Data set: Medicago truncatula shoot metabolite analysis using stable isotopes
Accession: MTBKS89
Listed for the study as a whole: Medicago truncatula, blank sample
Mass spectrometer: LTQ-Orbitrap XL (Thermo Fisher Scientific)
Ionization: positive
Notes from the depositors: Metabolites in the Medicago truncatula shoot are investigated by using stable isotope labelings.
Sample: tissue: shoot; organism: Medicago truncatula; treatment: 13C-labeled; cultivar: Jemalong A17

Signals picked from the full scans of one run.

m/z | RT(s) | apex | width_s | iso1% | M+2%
267.120 | 1300 | 4.4e5 | 11 | 49 | -
991.540 | 1300 | 4.2e5 | 7 | - | -
540.343 | 1300 | 4.1e5 | 9 | 51 | 16
1006.530 | 1300 | 4.0e5 | 7 | 94 | 100
211.161 | 1300 | 4.0e5 | 9 | - | -
537.333 | 1300 | 3.9e5 | 9 | - | -
265.615 | 1300 | 3.9e5 | 11 | - | -
497.262 | 1300 | 3.9e5 | 9 | - | -
990.537 | 1300 | 3.3e5 | 7 | - | -
496.289 | 1300 | 3.3e5 | 9 | 18 | -
476.272 | 1300 | 3.0e5 | 9 | - | -
475.268 | 1300 | 3.0e5 | 9 | - | -
490.269 | 1300 | 3.0e5 | 9 | - | -
536.330 | 1300 | 3.0e5 | 9 | - | -
1004.523 | 1300 | 3.0e5 | 7 | 99 | -
989.534 | 1300 | 2.8e5 | 9 | - | -
477.275 | 1300 | 2.8e5 | 9 | 38 | -
474.265 | 1300 | 2.8e5 | 9 | - | -
506.231 | 1300 | 2.5e5 | 9 | 38 | -
507.234 | 1300 | 2.4e5 | 11 | 37 | -
391.211 | 1300 | 2.4e5 | 7 | - | -
496.259 | 1300 | 2.3e5 | 9 | - | -
1003.519 | 1300 | 2.2e5 | 9 | - | -
988.530 | 1300 | 2.1e5 | 9 | - | -
392.214 | 1300 | 2.1e5 | 7 | - | -
505.228 | 1300 | 2.0e5 | 11 | - | -
535.327 | 1300 | 2.0e5 | 9 | - | -
1002.516 | 1300 | 2.0e5 | 9 | - | -
999.506 | 1300 | 2.0e5 | 7 | 88 | 84
473.262 | 1300 | 1.9e5 | 9 | - | -
489.265 | 1300 | 1.8e5 | 9 | - | -
987.527 | 1300 | 1.8e5 | 7 | - | -
390.207 | 1300 | 1.7e5 | 9 | - | -
998.503 | 1300 | 1.6e5 | 5 | - | -
997.499 | 1300 | 1.6e5 | 7 | - | -
495.255 | 1300 | 1.6e5 | 9 | - | -
487.259 | 1300 | 1.5e5 | 9 | - | -
513.757 | 1300 | 1.5e5 | 9 | - | -
488.262 | 1300 | 1.4e5 | 9 | - | -
996.496 | 1300 | 1.4e5 | 9 | - | -
986.524 | 1300 | 1.4e5 | 9 | - | -
534.323 | 1300 | 1.3e5 | 9 | - | -
484.249 | 1300 | 1.3e5 | 9 | - | -
995.493 | 1300 | 1.3e5 | 7 | - | -
494.252 | 1300 | 1.2e5 | 9 | - | -
264.110 | 1300 | 1.2e5 | 9 | - | -
485.252 | 1300 | 1.2e5 | 9 | - | -
393.217 | 1300 | 1.2e5 | 9 | - | -
985.520 | 1300 | 1.2e5 | 5 | - | -
389.204 | 1300 | 1.2e5 | 11 | - | -
396.166 | 1300 | 1.2e5 | 9 | - | -
472.258 | 1300 | 1.2e5 | 9 | - | -
210.157 | 1302 | 3.7e5 | 9 | - | -
508.238 | 1302 | 3.1e5 | 9 | - | -
265.113 | 1302 | 2.6e5 | 11 | - | -
264.611 | 1302 | 2.0e5 | 9 | - | -
504.224 | 1302 | 1.9e5 | 11 | - | -
503.221 | 1302 | 1.7e5 | 9 | - | -
332.082 | 1304 | 1.2e5 | 8 | - | -
234.116 | 1306 | 2.3e5 | 10 | - | -
233.113 | 1306 | 1.8e5 | 10 | - | -
232.109 | 1306 | 1.4e5 | 8 | - | -
355.171 | 1308 | 2.0e5 | 9 | - | -
364.201 | 1308 | 1.3e5 | 13 | - | -
363.198 | 1308 | 1.2e5 | 13 | - | -
357.178 | 1310 | 2.4e5 | 11 | - | -
356.174 | 1310 | 2.2e5 | 9 | - | -
358.181 | 1310 | 2.1e5 | 19 | - | -
390.283 | 1310 | 2.1e5 | 9 | - | -
389.280 | 1310 | 2.0e5 | 9 | - | -
388.276 | 1310 | 1.4e5 | 9 | - | -
576.266 | 1312 | 3.4e5 | 9 | 24 | -
256.084 | 1312 | 3.3e5 | 11 | - | -
397.185 | 1312 | 2.0e5 | 7 | - | -
559.240 | 1312 | 1.7e5 | 9 | - | -
430.208 | 1312 | 1.5e5 | 9 | - | -
424.250 | 1312 | 1.5e5 | 9 | - | -
581.222 | 1312 | 1.3e5 | 9 | - | -
404.213 | 1314 | 6.0e5 | 11 | - | -
408.227 | 1314 | 5.7e5 | 11 | - | -
400.200 | 1314 | 5.5e5 | 11 | - | -
401.203 | 1314 | 5.4e5 | 11 | - | -
402.206 | 1314 | 5.4e5 | 11 | - | -
403.210 | 1314 | 4.9e5 | 11 | - | -
396.186 | 1314 | 4.0e5 | 11 | - | -
399.196 | 1314 | 3.7e5 | 11 | - | -
395.183 | 1314 | 3.5e5 | 11 | - | -
409.230 | 1314 | 3.2e5 | 11 | 39 | -
394.180 | 1314 | 2.9e5 | 11 | - | -
398.193 | 1314 | 2.8e5 | 9 | - | -
255.081 | 1314 | 2.6e5 | 11 | - | -
257.088 | 1314 | 2.1e5 | 11 | - | -
428.202 | 1314 | 2.1e5 | 11 | - | -
254.078 | 1314 | 2.0e5 | 11 | - | -
427.198 | 1314 | 2.0e5 | 11 | - | -
397.191 | 1314 | 1.9e5 | 9 | - | -
429.205 | 1314 | 1.9e5 | 11 | - | -
426.195 | 1314 | 1.6e5 | 11 | - | -
423.246 | 1314 | 1.6e5 | 11 | - | -
424.188 | 1314 | 1.5e5 | 9 | - | -
388.209 | 1314 | 1.5e5 | 9 | - | -
422.182 | 1314 | 1.4e5 | 11 | - | -
422.243 | 1314 | 1.4e5 | 11 | - | -
387.206 | 1314 | 1.3e5 | 9 | - | -
423.185 | 1314 | 1.3e5 | 9 | - | -
425.192 | 1314 | 1.2e5 | 9 | - | -
421.240 | 1314 | 1.2e5 | 9 | - | -
389.213 | 1314 | 1.2e5 | 9 | - | -
425.253 | 1314 | 1.2e5 | 9 | - | -
386.203 | 1314 | 1.2e5 | 9 | - | -
359.184 | 1319 | 2.0e5 | 19 | - | -
360.188 | 1319 | 1.6e5 | 19 | - | -
274.069 | 1321 | 5.7e5 | 8 | 18 | 10
175.039 | 1321 | 2.1e5 | 11 | 25 | -
492.267 | 1321 | 2.1e5 | 11 | - | -
104.034 | 1321 | 1.9e5 | 11 | - | -
491.263 | 1321 | 1.9e5 | 11 | - | -
234.076 | 1321 | 1.8e5 | 8 | 20 | -
490.260 | 1321 | 1.5e5 | 13 | - | -
297.145 | 1321 | 1.4e5 | 8 | - | -
493.270 | 1321 | 1.3e5 | 13 | - | -
489.256 | 1321 | 1.2e5 | 13 | - | -
166.034 | 1321 | 1.2e5 | 8 | 23 | -
367.153 | 1323 | 6.2e5 | 8 | - | -
366.150 | 1323 | 5.1e5 | 8 | - | -
368.156 | 1323 | 4.9e5 | 8 | - | -
365.146 | 1323 | 3.8e5 | 8 | - | -
369.160 | 1323 | 3.4e5 | 8 | - | -
364.143 | 1323 | 2.6e5 | 8 | - | -
646.361 | 1323 | 2.2e5 | 8 | - | -
647.365 | 1323 | 2.0e5 | 8 | - | -
648.368 | 1323 | 1.8e5 | 8 | - | -
645.358 | 1323 | 1.7e5 | 8 | - | -
372.108 | 1323 | 1.6e5 | 8 | - | -
215.054 | 1323 | 1.5e5 | 10 | - | -
363.140 | 1323 | 1.5e5 | 8 | - | -
373.112 | 1323 | 1.3e5 | 8 | - | -
215.555 | 1323 | 1.3e5 | 8 | - | -
649.371 | 1323 | 1.3e5 | 8 | 47 | -
371.105 | 1323 | 1.2e5 | 8 | - | -
214.552 | 1323 | 1.2e5 | 10 | - | -
644.354 | 1323 | 1.2e5 | 8 | - | -
290.197 | 1325 | 1.2e5 | 21 | 17 | -
549.297 | 1327 | 2.3e5 | 12 | - | -
550.300 | 1327 | 2.0e5 | 12 | - | -
548.293 | 1327 | 2.0e5 | 12 | - | -
547.290 | 1327 | 1.7e5 | 12 | - | -
551.303 | 1327 | 1.6e5 | 12 | 42 | -
546.287 | 1327 | 1.2e5 | 12 | - | -
526.219 | 1327 | 1.2e5 | 12 | - | -
255.097 | 1329 | 6.2e5 | 11 | - | -
254.094 | 1329 | 5.6e5 | 19 | - | -
256.100 | 1329 | 5.4e5 | 11 | 19 | 20
262.121 | 1329 | 4.9e5 | 11 | - | -
263.124 | 1329 | 4.4e5 | 11 | - | -
261.117 | 1329 | 3.9e5 | 11 | - | -
264.127 | 1329 | 2.4e5 | 8 | - | -
260.114 | 1329 | 2.4e5 | 11 | - | -
514.219 | 1329 | 2.2e5 | 8 | - | -
434.262 | 1329 | 2.1e5 | 11 | - | -
232.154 | 1329 | 2.0e5 | 11 | - | -
231.151 | 1329 | 1.8e5 | 11 | - | -
515.223 | 1329 | 1.7e5 | 11 | - | -
433.258 | 1329 | 1.7e5 | 11 | - | -
233.158 | 1329 | 1.6e5 | 11 | - | -
398.221 | 1329 | 1.6e5 | 11 | - | -
259.110 | 1329 | 1.5e5 | 8 | - | -
399.224 | 1329 | 1.5e5 | 11 | - | -
516.226 | 1329 | 1.2e5 | 8 | - | -
376.264 | 1331 | 5.3e5 | 11 | 11 | -
375.261 | 1331 | 4.8e5 | 11 | - | -
374.258 | 1331 | 2.2e5 | 11 | - | -
435.265 | 1331 | 1.8e5 | 11 | - | -
400.228 | 1331 | 1.5e5 | 11 | - | -
432.255 | 1331 | 1.2e5 | 11 | - | -
347.214 | 1333 | 2.5e5 | 11 | - | -
163.133 | 1333 | 2.2e5 | 11 | - | -
353.188 | 1333 | 2.2e5 | 11 | - | -
377.241 | 1333 | 2.2e5 | 11 | - | -
378.244 | 1333 | 2.0e5 | 11 | - | -
352.185 | 1333 | 1.9e5 | 11 | - | -
379.247 | 1333 | 1.8e5 | 11 | - | -
348.233 | 1333 | 1.7e5 | 11 | - | -
347.230 | 1333 | 1.5e5 | 11 | - | -
376.237 | 1333 | 1.5e5 | 11 | - | -
323.152 | 1336 | 4.0e5 | 11 | - | -
324.155 | 1336 | 3.1e5 | 11 | - | -
346.211 | 1336 | 2.9e5 | 11 | - | -
345.208 | 1336 | 2.5e5 | 9 | - | -
335.192 | 1336 | 2.1e5 | 9 | - | -
334.189 | 1336 | 1.8e5 | 11 | - | -
333.185 | 1336 | 1.8e5 | 11 | - | -
326.162 | 1336 | 1.6e5 | 11 | - | -
344.204 | 1336 | 1.5e5 | 9 | - | -
332.182 | 1336 | 1.4e5 | 9 | - | -
336.195 | 1336 | 1.3e5 | 11 | - | -
327.165 | 1336 | 1.3e5 | 11 | - | -
343.127 | 1336 | 1.3e5 | 11 | - | -
329.172 | 1336 | 1.2e5 | 11 | - | -
322.148 | 1338 | 5.9e5 | 11 | - | -
